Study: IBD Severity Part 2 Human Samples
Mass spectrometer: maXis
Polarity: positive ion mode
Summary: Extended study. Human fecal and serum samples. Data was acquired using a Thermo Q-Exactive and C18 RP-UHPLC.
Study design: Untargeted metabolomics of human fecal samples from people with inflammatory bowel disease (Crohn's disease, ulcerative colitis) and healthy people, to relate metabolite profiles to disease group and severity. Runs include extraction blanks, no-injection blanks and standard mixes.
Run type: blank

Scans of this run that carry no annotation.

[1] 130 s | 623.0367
mzs = [331.957, 351.955, 393.971, 395.965, 413.974, 415.973, 455.986, 457.984, 475.993, 476.993, 477.989, 478.984, 540.005, 541.008, 558.016, 623.032];
intensities = [74, 63, 131, 52, 72, 102, 186, 49, 137, 41, 307, 42, 915, 116, 253, 999];

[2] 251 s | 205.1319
mzs = [56.965, 71.950, 74.930, 79.053, 84.959, 114.917, 114.970, 116.016, 119.085, 131.002, 132.926, 134.923, 143.005, 148.896, 162.916, 164.975, 168.984];
intensities = [110, 77, 191, 55, 999, 115, 92, 60, 59, 191, 218, 71, 63, 93, 59, 54, 125];

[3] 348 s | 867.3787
mzs = [453.170, 454.171, 455.163, 630.322, 744.759];
intensities = [999, 372, 178, 79, 53];

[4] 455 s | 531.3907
mzs = [194.934, 354.926, 531.387];
intensities = [25, 25, 999];

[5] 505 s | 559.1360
mzs = [225.046, 301.210, 559.130];
intensities = [64, 48, 999];

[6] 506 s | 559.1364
mzs = [90.974, 225.056, 226.044, 299.057, 301.061, 301.223, 302.067, 357.065, 359.062, 557.370, 559.132];
intensities = [24, 15, 19, 23, 18, 15, 20, 15, 27, 14, 999];

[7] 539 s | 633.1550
mzs = [223.063, 224.064, 357.076, 633.152];
intensities = [55, 33, 32, 999];

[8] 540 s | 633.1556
mzs = [184.890, 223.065, 224.062, 225.059, 266.994, 285.009, 286.009, 299.070, 301.054, 302.064, 329.244, 355.070, 356.074, 357.067, 358.064, 431.089, 633.151];
intensities = [18, 19, 19, 23, 12, 18, 13, 12, 13, 12, 11, 18, 12, 55, 13, 11, 999];

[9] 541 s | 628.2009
mzs = [73.045, 223.064, 225.041, 225.068, 267.997, 281.050, 285.006, 286.005, 297.083, 299.061, 341.015, 355.071, 356.072, 357.069, 359.028, 371.100, 373.086, 429.089];
intensities = [143, 429, 229, 73, 73, 205, 229, 178, 123, 214, 97, 999, 190, 131, 315, 178, 73, 145];

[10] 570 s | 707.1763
mzs = [151.083, 223.059, 284.812, 299.059, 355.069, 357.064, 360.325, 361.024, 371.106, 431.081, 707.169];
intensities = [14, 21, 16, 17, 33, 31, 20, 22, 16, 20, 999];

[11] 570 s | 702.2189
mzs = [223.065, 281.048, 285.011, 287.004, 298.087, 299.066, 303.023, 341.022, 355.067, 356.068, 357.072, 359.033, 360.063, 371.100, 372.105, 429.084, 430.088, 445.122];
intensities = [276, 170, 181, 176, 226, 330, 144, 239, 999, 362, 214, 376, 144, 248, 167, 341, 149, 170];

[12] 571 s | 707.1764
mzs = [223.062, 225.061, 246.023, 287.011, 301.057, 301.126, 342.010, 344.016, 355.063, 356.069, 357.069, 359.043, 361.027, 371.105, 372.096, 375.091, 430.088, 707.168];
intensities = [30, 19, 7, 7, 12, 9, 11, 8, 16, 26, 34, 8, 18, 15, 14, 8, 10, 999];
